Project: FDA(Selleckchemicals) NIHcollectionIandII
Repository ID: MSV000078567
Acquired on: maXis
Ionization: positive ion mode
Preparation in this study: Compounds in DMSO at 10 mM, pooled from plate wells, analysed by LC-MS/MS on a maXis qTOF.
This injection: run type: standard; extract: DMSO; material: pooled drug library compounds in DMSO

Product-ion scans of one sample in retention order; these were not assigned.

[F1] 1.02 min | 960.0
960.0 100
864.7 7
213.1 6
817.0 6
958.0 5

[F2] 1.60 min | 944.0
944.0 100
942.0 5
54.6 5
848.1 5
429.9 4
856.7 4

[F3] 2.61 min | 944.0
944.0 100
944.1 8
785.9 7
123.6 6
808.8 6
752.3 6
940.6 6
281.1 5
884.5 5
631.1 5

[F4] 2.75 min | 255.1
255.1 100
181.1 58
124.0 31
235.0 11
120.1 9
125.1 8
181.0 8
139.1 8
130.1 7
140.1 7
182.2 7
104.4 7
149.1 7
166.3 7
101.5 6
134.1 6
182.1 6
104.1 6

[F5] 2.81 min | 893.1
378.1 100
813.1 32
379.1 29
893.1 19
356.1 14
205.0 13
815.1 12
480.0 12
390.0 11
231.0 10
460.0 10
232.0 10
458.0 10
496.1 10
310.5 9
392.0 9
216.0 9
380.1 9

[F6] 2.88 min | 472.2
358.2 100
336.2 91
337.2 51
359.2 26
338.2 23
98.1 16
360.2 15
241.2 15
469.3 12
184.1 11
356.1 10
301.1 10
286.7 9
313.0 9
381.0 8
377.2 8
151.2 8
308.0 8

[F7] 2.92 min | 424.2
424.2 100
351.1 18
300.1 8
409.1 8
380.1 7
313.1 7
379.1 7
402.2 6
352.1 5
311.0 5
310.0 5
350.2 5
328.2 4
106.0 4
189.4 4
302.1 4
410.1 4
201.6 4

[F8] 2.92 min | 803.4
402.2 100
403.2 30
384.2 20
385.2 5
404.2 4
364.2 2

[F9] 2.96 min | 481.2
481.2 100
261.1 82
233.1 18
262.1 15
478.2 14
220.1 12
124.1 10
479.2 10
197.1 9
190.1 9
144.1 9
188.1 8
133.1 8
263.2 8
479.3 8
240.3 7
166.6 7
302.2 7

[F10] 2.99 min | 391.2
391.2 100
240.1 20
192.1 11
172.1 5
194.1 5
149.0 4
241.1 4
166.1 3
354.1 3
98.1 3
166.0 3
81.3 2
152.3 2
229.0 2
359.6 2
95.2 2
139.6 2
283.6 2

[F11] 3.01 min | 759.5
391.2 100
240.1 18
392.2 18
393.2 10
485.2 7
467.2 6
87.5 5
659.8 5
179.2 4
366.2 4
492.9 4
313.6 4
475.1 4
489.0 4
226.1 4
281.1 4
335.9 4
341.4 4

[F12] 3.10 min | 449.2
449.2 100
432.2 11
382.2 5
201.9 5
332.7 5
289.2 5
447.2 5
347.7 4
162.0 4
269.5 4
198.0 4
415.5 4
160.0 4
371.0 4
433.2 4
195.1 4
261.1 4
329.6 4

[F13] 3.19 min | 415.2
415.2 100
395.2 4
413.3 2
333.1 2
396.2 2
372.2 2
350.5 2
324.1 2
193.5 2
394.9 2
384.9 2
398.3 2
107.1 2
213.0 2
415.4 2
201.2 1
334.5 1
412.8 1

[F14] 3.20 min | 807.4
415.2 100
807.4 34
433.2 33
416.2 28
395.2 10
417.2 5
434.2 5
413.3 3
396.2 3

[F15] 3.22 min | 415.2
415.2 100
415.3 11
413.3 9
300.4 8
257.2 7
395.2 7
151.1 7
155.1 6
307.5 6
165.0 6
173.0 6
276.8 6
351.3 6
117.1 6
246.0 6
411.7 6
123.1 6
299.3 6

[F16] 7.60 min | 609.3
609.3 100
309.8 6
109.1 5
609.5 5
609.1 5
479.7 4
406.8 4
385.2 4
463.7 4
135.0 4
271.0 4
609.2 4
564.1 3
607.5 3
293.0 3
270.3 3
489.3 3
588.6 3

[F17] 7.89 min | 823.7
423.3 100
424.3 47
441.3 16
173.1 8
293.4 8
133.0 8
425.3 8
437.4 7
116.0 7
591.8 7
389.4 6
157.1 6
423.3 6
154.9 6
215.6 6
227.0 6
294.9 6
198.9 6

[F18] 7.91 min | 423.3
423.3 100
421.2 7
239.1 6
241.0 6
329.2 6
421.3 5
192.1 5
267.2 5
357.6 5
93.2 5
352.9 5
359.2 5
250.3 4
272.9 4
349.2 4
281.1 4
332.9 4
383.3 4

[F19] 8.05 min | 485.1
485.1 100
109.1 9
236.1 8
435.8 8
482.3 8
410.2 7
483.2 7
397.3 7
459.2 7
485.0 7
176.9 6
375.0 6
193.3 6
237.0 6
362.3 6
426.9 6
172.2 6
193.5 6

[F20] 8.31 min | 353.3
353.3 100
331.3 8
353.2 7
313.3 6
317.6 6
295.5 6
147.3 6
109.1 6
104.9 5
195.1 5
151.3 5
313.9 5
199.8 5
200.0 5
64.7 5
314.8 5
215.0 5
353.1 5

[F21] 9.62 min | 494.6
494.6 100
227.0 21
381.3 16
202.8 12
362.9 11
294.9 11
73.9 10
453.5 10
358.9 10
403.0 10
135.0 9
356.9 9
460.3 9
457.1 9
123.1 9
455.5 8
404.9 8
366.1 8

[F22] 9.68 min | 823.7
423.3 100
424.3 37
425.3 11
421.9 9
390.8 9
424.4 9
426.4 9
425.3 9
304.7 8
302.9 8
416.4 8
425.1 8
413.3 7
227.0 7
340.9 7
160.1 7
147.1 7
279.9 7

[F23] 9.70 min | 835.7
435.3 100
423.3 72
424.3 35
436.3 24
227.0 10
438.3 10
430.9 8
835.6 7
498.9 7
205.0 7
422.9 7
442.9 7
193.3 7
425.3 7
543.9 7
333.7 7
385.5 7
307.3 6

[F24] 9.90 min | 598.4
598.4 100
595.9 13
159.0 10
227.0 9
311.3 7
166.1 7
298.2 6
199.1 6
236.1 6
598.5 6
404.9 5
350.8 5
430.9 5
533.3 5
362.9 5
201.8 5
430.7 5
534.9 5

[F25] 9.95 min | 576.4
576.4 100
439.8 14
235.1 13
565.4 12
419.4 12
565.9 11
574.4 11
371.2 10
277.2 10
227.0 9
510.3 9
439.2 9
507.1 9
566.4 9
159.0 9
576.5 9
561.4 8
568.5 8

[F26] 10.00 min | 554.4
554.4 100
551.9 7
271.0 7
543.9 6
255.1 6
312.2 6
253.3 6
552.5 5
543.4 5
102.1 5
552.4 5
210.1 5
216.9 5
428.3 5
493.8 5
362.9 5
354.9 5
385.2 5

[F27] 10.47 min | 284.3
284.3 100
284.3 12
213.7 9
109.1 9
284.2 8
137.1 8
266.3 8
147.7 8
256.6 8
83.7 8
129.3 7
257.1 7
241.0 6
245.1 6
282.3 6
267.2 6
145.7 6
215.8 6

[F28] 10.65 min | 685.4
685.4 100
226.9 22
243.9 12
558.6 10
500.5 9
682.1 9
481.2 9
549.4 9
584.4 8
685.7 8
682.9 8
108.0 8
241.0 7
509.8 7
542.4 7
594.1 7
217.0 7
329.2 7

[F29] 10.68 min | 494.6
494.6 100
227.0 34
362.9 15
242.3 10
494.3 9
430.9 7
176.0 7
494.5 7
91.0 6
360.3 6
270.3 6
352.1 6
356.8 6
309.1 6
492.3 6
208.2 5
289.0 5
426.2 5

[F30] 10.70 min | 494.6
494.6 100
227.0 22
455.1 8
97.5 6
207.1 6
299.2 6
161.5 6
196.5 6
333.9 5
362.9 5
456.5 5
494.4 5
184.5 5
107.0 5
269.2 5
294.9 5
363.0 5
427.3 5

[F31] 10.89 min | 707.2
707.2 100
705.5 20
430.9 15
271.0 13
499.9 13
267.2 13
362.9 12
227.9 12
707.3 10
699.5 9
438.0 9
311.3 9
410.9 9
395.9 8
663.5 8
525.9 7
308.9 7
556.8 7

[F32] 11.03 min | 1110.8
227.0 100
362.9 38
430.9 17
906.8 13
838.8 12
974.8 12
770.8 12
407.0 11
428.9 11
431.9 10
566.9 10
602.9 10
159.0 10
351.0 10
363.9 9
971.3 9
420.9 9
294.9 9

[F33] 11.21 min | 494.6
494.6 100
227.0 15
159.0 11
494.8 8
411.3 7
94.2 7
431.0 7
294.9 7
392.2 7
362.9 6
368.7 6
305.2 6
358.2 6
52.6 6
203.1 6
472.1 6
129.0 6
425.3 5

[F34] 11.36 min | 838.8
227.0 100
566.9 55
430.9 38
702.9 28
634.9 24
498.9 21
362.9 18
294.9 16
159.0 15
770.9 12
228.0 10
229.0 8
697.8 8
703.9 8
64.5 8
448.9 8
201.0 8
736.5 7

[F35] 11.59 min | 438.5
438.5 100
371.2 23
356.8 8
323.8 7
143.0 6
301.2 6
323.0 6
372.2 6
315.2 6
371.2 6
275.9 6
210.1 5
438.6 5
346.7 5
174.9 5
77.5 5
232.2 5
438.2 4

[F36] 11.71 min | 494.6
494.6 100
227.0 30
159.0 11
294.9 7
91.0 5
317.9 5
143.5 5
346.7 5
141.1 5
361.2 5
449.2 4
494.5 4
318.2 4
378.8 4
126.8 4
362.9 4
425.0 4
375.2 4

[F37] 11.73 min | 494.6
494.6 100
227.0 22
362.9 7
159.0 7
294.9 6
430.9 6
492.4 5
494.3 5
244.0 4
197.4 4
227.3 4
489.3 4
175.6 4
492.1 4
305.9 3
453.4 3
139.1 3
381.3 3

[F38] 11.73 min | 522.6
522.6 100
509.8 11
520.6 10
519.3 10
227.0 10
271.3 9
295.0 9
502.9 9
163.0 9
403.6 9
159.0 8
270.3 8
402.2 8
514.0 8
519.8 8
520.3 8
320.9 8
254.8 7

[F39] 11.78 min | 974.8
227.0 100
702.9 25
362.9 24
159.0 18
498.9 16
294.9 16
634.9 12
363.9 11
838.8 11
566.9 10
567.9 10
430.9 10
79.0 9
770.9 8
335.3 8
558.9 7
80.3 7
217.1 7

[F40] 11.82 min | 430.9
227.0 100
159.0 54
294.9 19
429.3 10
429.4 9
228.0 8
431.3 8
311.3 7
119.6 6
231.1 6
242.9 6
429.2 6
428.4 6
362.9 6
372.2 6
122.4 5
253.1 5
54.0 5

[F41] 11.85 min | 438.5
438.5 100
270.8 9
227.0 8
151.9 8
372.2 8
438.3 8
243.3 8
245.6 7
236.0 7
371.2 6
135.0 6
357.0 6
339.0 6
303.1 6
83.8 6
438.5 6
301.1 6
438.4 6

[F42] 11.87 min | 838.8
227.0 100
498.9 33
430.9 28
362.9 26
566.9 26
634.9 25
702.9 25
159.0 24
431.9 17
560.8 13
770.9 12
271.0 12
409.3 10
158.9 9
294.9 9
212.8 9
224.6 9
307.9 9

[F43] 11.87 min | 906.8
227.0 100
770.8 29
566.9 27
362.9 24
634.9 23
906.6 19
430.9 19
498.9 18
702.9 15
294.9 15
227.9 12
159.0 12
488.9 12
641.2 11
135.0 9
176.0 9
508.4 9
567.9 9

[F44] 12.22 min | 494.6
494.6 100
227.0 21
159.0 13
294.9 6
494.4 6
259.2 5
91.0 5
413.0 4
478.0 4
78.3 4
270.3 4
425.1 4
457.1 4
494.2 4
435.8 4
448.3 4
113.1 4
453.8 4

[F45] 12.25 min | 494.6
494.6 100
227.0 15
159.0 11
294.9 11
362.9 11
242.3 6
440.2 5
408.8 4
397.4 4
270.3 4
307.8 4
336.9 4
114.8 4
255.0 3
452.2 3
473.5 3
78.8 3
426.9 3

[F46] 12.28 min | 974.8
227.0 100
430.9 39
566.9 25
838.8 23
702.9 23
159.0 16
634.9 16
362.9 15
63.7 12
770.9 12
488.9 12
235.1 11
746.9 10
354.6 10
226.8 10
130.0 10
295.1 10
361.0 9

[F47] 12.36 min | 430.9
227.0 100
159.0 20
294.9 15
362.9 7
91.0 4
51.3 4
137.1 4
429.3 4
72.6 4
274.9 4
298.0 4
111.4 3
142.9 3
263.2 3
228.0 3
229.7 3
312.3 3
206.1 3

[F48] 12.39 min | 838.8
227.0 100
566.9 37
430.9 36
702.9 31
362.9 20
159.0 18
498.9 14
228.0 13
770.8 12
431.9 10
634.9 10
364.9 8
277.2 8
363.0 8
567.9 8
499.0 8
232.9 7
271.0 7

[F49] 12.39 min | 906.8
227.0 100
566.9 42
634.9 34
159.0 30
362.9 25
294.9 19
770.8 19
702.9 16
499.9 13
838.9 13
430.9 12
498.9 11
637.9 9
366.2 9
207.2 9
84.1 9
243.9 9
190.8 8

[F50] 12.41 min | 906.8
226.9 100
430.9 46
566.9 44
498.9 43
770.9 38
634.9 34
294.9 29
702.9 28
228.0 28
159.0 24
362.9 22
703.9 18
635.9 16
838.8 15
431.9 12
172.1 11
439.0 11
906.6 10
